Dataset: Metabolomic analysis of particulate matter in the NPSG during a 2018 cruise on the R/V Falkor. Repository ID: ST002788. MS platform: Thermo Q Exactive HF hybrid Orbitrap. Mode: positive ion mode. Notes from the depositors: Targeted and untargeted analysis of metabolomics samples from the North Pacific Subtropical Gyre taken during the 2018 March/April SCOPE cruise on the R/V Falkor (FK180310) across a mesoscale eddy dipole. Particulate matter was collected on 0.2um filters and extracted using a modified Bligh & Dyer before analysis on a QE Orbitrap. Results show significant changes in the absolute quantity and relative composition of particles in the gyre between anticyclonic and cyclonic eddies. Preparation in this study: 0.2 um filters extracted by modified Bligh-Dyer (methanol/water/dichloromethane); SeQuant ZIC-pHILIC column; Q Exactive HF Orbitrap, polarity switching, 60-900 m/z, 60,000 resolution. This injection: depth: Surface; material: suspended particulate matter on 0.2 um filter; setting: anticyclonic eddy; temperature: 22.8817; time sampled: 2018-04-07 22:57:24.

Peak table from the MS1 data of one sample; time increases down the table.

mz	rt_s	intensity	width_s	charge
422.239	607	5.1e4	11	-
366.249	607	4.7e4	8	-
402.248	607	4.5e4	7	-
286.165	607	4.1e4	5	-
140.082	607	3.9e4	10	-
194.118	608	1.5e5	602	-
285.030	608	5.9e4	36	-
147.117	608	5.8e4	31	-
185.154	608	4.8e4	6	-
198.011	608	5.0e4	20	-
216.123	609	1.0e5	28	-
173.117	609	5.2e4	12	-
294.155	609	4.7e4	6	-
362.217	610	1.6e5	194	-
294.191	610	1.0e5	188	-
207.073	610	7.5e4	86	-
122.072	610	6.3e4	37	-
340.036	610	5.9e4	7	-
131.082	610	4.8e4	5	-
93.041	610	4.6e4	5	-
222.953	610	4.2e4	6	-
138.099	610	3.9e4	14	-
127.112	611	4.6e4	27	-
436.254	612	6.5e4	181	-
346.186	612	5.2e4	24	-
295.191	612	4.9e4	10	-
344.207	612	4.8e4	21	-
155.107	614	2.2e5	206	-
139.112	614	1.6e5	452	-
188.128	614	1.4e5	460	-
157.086	614	1.3e5	477	-
392.228	614	1.2e5	102	-
151.112	614	1.1e5	369	-
151.123	614	7.7e4	277	-
109.076	614	6.2e4	107	-
224.037	614	5.4e4	185	-
179.054	614	5.1e4	12	-
313.143	614	4.2e4	7	-
245.969	614	3.9e4	7	-
336.202	615	2.6e5	196	-
211.133	615	2.5e5	449	-
290.160	615	2.0e5	302	-
380.228	615	1.6e5	94	-
102.092	615	1.5e5	209	-
257.138	615	1.0e5	140	-
255.123	615	1.0e5	154	-
184.181	615	9.4e4	169	-
141.139	615	7.7e4	103	-
341.196	615	7.7e4	105	-
382.244	615	7.6e4	190	-
418.244	615	7.1e4	83	-
241.155	615	6.5e4	135	-
267.977	615	6.4e4	186	-
366.212	615	5.9e4	34	-
350.181	615	5.8e4	192	-
187.144	615	5.5e4	44	-
325.202	615	5.5e4	12	-
113.096	615	4.9e4	167	-
302.925	615	4.4e4	9	-
86.061	616	2.8e5	15	-
87.045	616	1.9e5	14	-
195.102	616	1.1e5	86	-
332.207	616	9.3e4	163	-
152.107	616	6.9e4	171	-
83.536	616	4.7e4	14	-
223.096	616	4.5e4	22	-
199.181	616	4.4e4	9	-
244.155	617	8.4e4	206	-
83.050	617	5.0e4	32	-
410.238	617	4.6e4	8	-
183.113	617	3.9e4	7	-
318.191	618	2.1e5	196	-
213.112	618	1.1e5	143	-
69.045	618	1.0e5	201	-
346.223	618	1.0e5	162	-
224.128	618	4.6e4	18	-
354.051	618	4.6e4	5	-
279.159	618	4.3e4	11	-
127.076	618	1.9e5	484	-
239.139	618	1.9e5	359	-
352.980	618	5.1e4	11	-
140.067	618	4.5e4	11	-
292.212	618	4.0e4	7	-
240.123	618	3.9e4	12	-
181.122	619	1.9e5	459	-
320.207	619	1.7e5	196	-
304.175	619	1.5e5	200	-
378.212	619	1.3e5	137	-
316.212	619	7.4e4	165	-
316.176	619	5.7e4	140	-
253.180	619	4.9e4	12	-
222.953	619	4.5e4	7	-
264.181	619	4.4e4	4	-
166.071	620	1.7e5	193	-
98.097	620	1.3e5	153	-
186.113	620	9.1e4	211	-
94.066	620	7.8e4	209	-
338.217	620	6.4e4	134	-
207.102	620	6.0e4	28	-
228.160	620	5.5e4	35	-
249.185	620	4.0e4	11	-
234.134	621	1.6e5	205	-
118.062	621	1.6e5	12	-
185.117	621	1.2e5	199	-
95.049	621	8.6e4	9	-
131.070	621	8.6e4	368	-
302.196	621	8.5e4	109	-
348.238	621	6.6e4	134	-
366.249	621	4.7e4	12	-
191.107	621	4.4e4	16	-
96.045	621	4.4e4	8	-
244.118	621	4.0e4	10	-
153.055	622	1.3e5	127	-
364.197	622	7.5e4	141	-
398.994	622	6.4e4	34	-
272.149	622	5.1e4	9	-
142.123	622	5.0e4	44	-
251.164	622	4.6e4	13	-
155.070	623	1.7e5	205	-
111.044	623	1.5e5	312	-
170.118	623	1.4e5	344	-
146.081	623	1.3e5	136	-
308.170	623	1.1e5	194	-
232.155	623	9.4e4	125	-
197.154	623	8.2e4	144	-
114.111	623	7.0e4	206	-
299.149	623	6.5e4	111	-
148.061	623	6.0e4	11	-
378.249	623	5.8e4	133	-
315.180	623	5.6e4	63	-
225.149	623	5.6e4	99	-
223.021	623	5.4e4	62	-
147.117	623	5.3e4	161	-
88.040	623	5.2e4	25	-
259.118	623	5.1e4	83	-
188.092	623	4.5e4	9	-
125.060	624	1.9e5	263	-
364.233	624	1.5e5	169	-
171.065	624	1.5e5	150	-
106.050	624	1.3e5	18	-
187.097	624	9.7e4	209	-
169.050	624	9.6e4	570	-
226.180	624	7.1e4	195	-
352.197	624	6.7e4	136	-
143.070	624	6.1e4	104	-
239.164	624	6.1e4	81	-
147.984	624	4.9e4	23	-
335.189	624	4.5e4	33	-
152.082	624	4.3e4	10	-
136.022	624	3.9e4	7	-
126.066	625	1.1e5	215	-
242.139	625	6.4e4	169	-
332.170	625	4.8e4	11	-
122.105	625	4.5e4	8	-
392.264	625	4.5e4	14	-
366.212	626	4.3e4	22	-
227.212	626	4.0e4	21	-
301.165	627	7.7e4	126	-
148.106	627	5.3e4	68	-
175.112	627	4.4e4	16	-
150.091	627	7.5e4	281	-
108.081	627	6.1e4	136	-
83.038	627	4.8e4	6	-
84.056	627	4.6e4	23	-
346.186	627	4.2e4	6	-
76.040	628	2.9e5	13	-
115.123	628	2.7e5	206	-
88.113	628	1.2e5	146	-
238.052	628	5.7e4	12	-
231.123	628	5.1e4	50	-
180.062	629	1.7e5	15	-
131.118	629	1.6e5	108	-
241.144	629	1.4e5	359	-
143.154	629	6.2e4	142	-
160.097	629	6.1e4	35	-
222.149	629	4.0e4	15	-
99.045	630	2.7e5	491	-
107.086	630	1.4e5	384	-
181.086	630	1.2e5	267	-
324.202	630	1.1e5	164	-
223.097	630	5.8e4	144	-
207.138	630	5.6e4	48	-
294.155	630	4.7e4	9	-
206.102	630	4.6e4	8	-
318.112	630	4.6e4	10	-
237.955	630	4.0e4	6	-
195.138	631	1.5e5	310	-
125.082	631	1.0e5	284	-
302.160	631	7.6e4	95	-
224.128	631	6.8e4	74	-
177.091	631	6.4e4	175	-
128.071	631	6.4e4	142	-
140.082	631	4.4e4	6	-
358.222	631	4.1e4	8	-
299.185	631	4.0e4	9	-
271.154	633	9.1e4	161	-
111.056	633	8.9e4	205	-
180.102	633	8.1e4	154	-
182.078	633	5.4e4	27	-
261.133	633	5.4e4	15	-
